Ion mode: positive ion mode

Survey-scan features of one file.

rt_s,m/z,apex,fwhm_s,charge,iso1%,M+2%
2,196.170,7.4e4,18,-,-,-
6,220.026,6.2e3,4,-,-,-
7,279.092,7.6e3,4,1,23,-
12,279.092,7.7e3,3,-,-,-
13,236.073,4.0e4,8,1,11,-
14,220.026,6.5e3,4,-,-,-
15,232.927,6.6e3,16,-,-,-
16,295.119,1.3e4,2,1,14,70
17,203.223,7.5e4,2,1,9,-
17,305.150,8.5e3,2,-,-,-
17,129.137,2.9e4,3,1,8,-
17,146.164,2.4e4,2,1,9,-
17,112.111,2.1e4,3,1,7,-
18,215.224,7.2e3,2,-,-,-
18,245.234,3.5e4,2,1,13,-
18,187.057,2.6e4,2,1,19,14
18,255.942,1.5e4,2,-,-,-
18,168.024,8.0e3,2,-,-,-
18,168.566,7.9e3,2,-,-,-
18,223.990,5.9e4,1,-,-,-
18,123.039,5.7e4,2,1,14,13
18,260.010,3.5e4,1,-,-,-
18,112.005,3.5e4,2,-,-,-
18,111.009,3.4e4,2,-,-,-
18,151.034,3.3e4,2,1,16,15
18,243.999,2.7e4,2,-,-,-
18,82.013,2.6e4,2,-,-,-
18,243.002,2.5e4,2,-,-,-
18,257.975,2.3e4,2,-,-,-
18,169.045,2.0e4,1,-,-,-
18,239.966,2.0e4,2,-,-,-
18,198.940,1.9e4,2,1,16,-
18,224.989,1.7e4,1,-,-,-
18,146.028,1.5e4,2,-,-,-
18,323.092,8.9e3,2,1,33,-
18,126.998,8.7e3,1,-,-,-
18,216.950,7.2e3,2,1,22,-
19,109.075,1.2e4,2,-,-,-
19,126.101,1.0e4,2,-,-,-
19,147.113,7.5e4,1,-,-,-
19,84.080,3.3e4,1,-,-,-
19,215.089,2.8e4,1,-,-,-
19,299.042,1.4e4,1,-,-,-
19,171.148,8.9e3,3,-,-,-
19,404.997,4.1e4,1,-,-,-
19,420.972,3.4e4,1,-,-,-
19,188.175,2.0e4,2,-,-,-
19,169.094,1.7e4,1,-,-,-
19,337.007,1.3e4,1,-,-,-
19,540.971,1.2e4,1,-,-,-
20,191.077,7.4e4,2,1,6,-
20,374.975,6.7e4,2,-,-,-
20,578.942,4.5e4,1,-,-,-
20,320.869,4.2e4,1,-,-,-
20,510.953,3.5e4,1,-,-,-
20,562.965,2.8e4,1,-,-,-
20,336.846,2.8e4,2,-,-,-
20,459.103,2.7e4,1,-,-,-
20,304.894,2.6e4,1,-,-,-
20,494.979,2.5e4,1,-,-,-
20,236.070,2.3e4,3,-,-,-
20,291.014,2.3e4,2,-,-,-
20,360.999,1.5e4,1,-,-,-
20,189.159,1.4e4,1,-,-,-
20,327.052,1.3e4,1,-,-,-
20,200.039,1.3e4,2,-,-,-
20,436.947,1.3e4,1,-,-,-
20,456.848,1.1e4,1,1,20,-
20,426.990,1.1e4,1,-,-,-
20,209.048,1.1e4,1,-,-,-
20,475.077,9.5e3,1,-,-,-
20,472.821,9.1e3,1,-,-,-
20,546.993,8.8e3,1,-,-,-
20,178.058,7.5e3,2,-,-,-
20,440.873,7.4e3,1,-,-,-
20,572.922,7.3e3,1,-,-,-
20,226.952,6.9e3,1,-,-,-
20,630.956,6.6e3,1,-,-,-
20,512.951,6.2e3,1,-,-,-
20,426.824,7.1e4,1,-,-,-
20,290.850,6.8e4,1,-,-,-
20,510.789,5.9e4,1,-,-,-
20,216.014,5.7e4,1,-,-,-
20,394.878,4.5e4,1,-,-,-
20,462.866,4.1e4,1,-,-,-
20,242.926,4.0e4,1,-,-,-
20,562.801,4.0e4,1,-,-,-
20,546.827,3.0e4,1,-,-,-
20,342.862,2.9e4,1,-,-,-
20,496.814,2.7e4,1,-,-,-
20,442.799,2.5e4,1,3,119,-
20,358.836,2.5e4,1,-,-,-
20,630.789,2.5e4,1,-,-,-
20,578.775,2.4e4,1,-,-,-
20,219.083,2.3e4,2,-,-,-
20,646.764,2.3e4,1,-,-,-
20,387.008,2.2e4,2,-,-,-
20,512.785,1.9e4,1,-,-,-
20,124.922,1.9e4,1,-,-,-
20,526.926,1.9e4,1,-,-,-
20,292.846,1.8e4,1,-,-,-
20,428.823,1.7e4,1,-,-,-
20,526.761,1.7e4,1,-,-,-
20,412.850,1.6e4,1,-,-,-
20,260.899,1.5e4,1,-,-,-
20,367.963,1.3e4,1,-,-,-
20,326.887,1.3e4,1,-,-,-
20,390.947,1.2e4,1,-,-,-
20,376.974,1.2e4,1,-,-,-
20,730.727,1.2e4,1,-,-,-
20,530.854,1.2e4,1,-,-,-
20,371.031,9.9e3,2,-,-,-
20,682.805,9.0e3,1,-,-,-
20,106.949,8.0e3,1,-,-,-
20,231.988,6.3e4,2,-,-,-
20,402.982,1.7e4,1,-,-,-
20,197.101,9.2e3,2,-,-,-
20,233.987,7.9e3,1,-,-,-
21,239.921,5.3e4,1,-,-,-
21,201.933,4.9e4,2,-,-,-
21,244.011,3.3e4,1,-,-,-
21,212.851,2.6e4,1,-,-,-
21,213.074,2.5e4,2,-,-,-
21,196.877,2.5e4,1,-,-,-
21,203.931,8.5e3,1,-,-,-
21,217.937,7.5e3,2,-,-,-
21,162.955,3.9e4,2,-,-,-
21,364.910,1.1e4,1,-,-,-
21,180.904,9.0e3,1,-,-,-
21,157.108,6.3e3,2,-,-,-
21,156.076,4.6e4,2,-,-,-
21,203.052,4.2e4,1,-,-,-
21,399.147,4.0e4,1,1,18,6
21,158.091,3.7e4,2,-,-,-
21,110.070,3.6e4,2,-,-,-
21,353.053,2.2e4,2,-,-,-
21,146.981,1.8e4,1,-,-,-
21,185.959,1.4e4,2,-,-,-
21,348.933,1.2e4,1,-,-,-
21,278.987,1.2e4,2,-,-,-
21,341.988,1.2e4,2,-,-,-
21,169.985,1.2e4,1,-,-,-
21,250.093,1.1e4,2,-,-,-
21,389.121,9.3e3,1,-,-,-
21,263.012,8.3e3,2,-,-,-
21,326.015,8.1e3,2,-,-,-
22,184.319,7.5e4,1,-,-,-
22,241.032,3.6e4,2,-,-,-
22,369.028,3.0e4,2,-,-,-
22,124.999,2.6e4,1,-,-,-
22,137.070,1.3e4,2,-,-,-
22,320.976,1.1e4,2,-,-,-
22,304.161,9.6e3,3,-,-,-
22,86.095,6.7e3,2,-,-,-
22,489.118,6.8e4,2,1,12,-
22,283.020,3.5e4,2,-,-,-
22,84.043,3.0e4,2,-,-,-
22,511.100,2.7e4,2,1,19,-
22,298.995,2.6e4,2,-,-,-
22,527.074,2.6e4,2,1,16,-
22,275.084,1.8e4,2,-,-,-
22,102.054,1.3e4,1,-,-,-
22,362.008,1.0e4,2,-,-,-
22,126.020,8.4e3,1,-,-,-
22,336.950,7.4e3,3,-,-,-
22,113.069,6.7e3,1,-,-,-
22,346.036,6.5e3,1,-,-,-
22,381.082,5.8e4,2,1,12,-
22,365.107,5.6e4,2,-,-,-
22,324.048,2.0e4,2,-,-,-
22,340.018,1.9e4,3,1,12,-
22,344.086,1.2e4,3,-,-,-
22,408.031,8.2e3,1,-,-,-
22,261.104,6.0e4,2,-,-,-
22,370.074,2.3e4,2,-,-,-
22,114.065,1.9e4,2,-,-,-
22,262.103,1.6e4,3,-,-,-
22,129.065,8.4e3,2,-,-,-
23,90.053,7.0e4,2,-,-,-
23,171.148,3.3e4,2,-,-,-
23,332.097,2.6e4,2,-,-,-
23,274.093,2.3e4,2,-,-,-
23,427.310,1.7e4,1,-,-,-
23,487.036,1.5e4,2,-,-,-
23,157.060,1.1e4,2,-,-,-
23,300.058,8.7e3,2,-,-,-
23,503.008,8.6e3,2,-,-,-
23,422.111,7.9e3,3,-,-,-
23,563.025,6.8e3,2,-,-,-
23,543.137,6.2e3,3,1,24,-
23,298.055,3.7e4,2,-,-,-
23,329.194,1.9e4,2,1,16,-
23,264.118,1.8e4,3,-,-,-
23,102.089,1.6e4,1,-,-,-
23,308.092,1.2e4,2,-,-,-
23,450.079,8.7e3,2,-,-,-
23,138.053,6.9e3,3,-,-,-
23,144.101,7.1e4,2,-,-,-
23,230.097,4.5e4,2,-,-,-
23,348.072,3.9e4,3,1,11,-
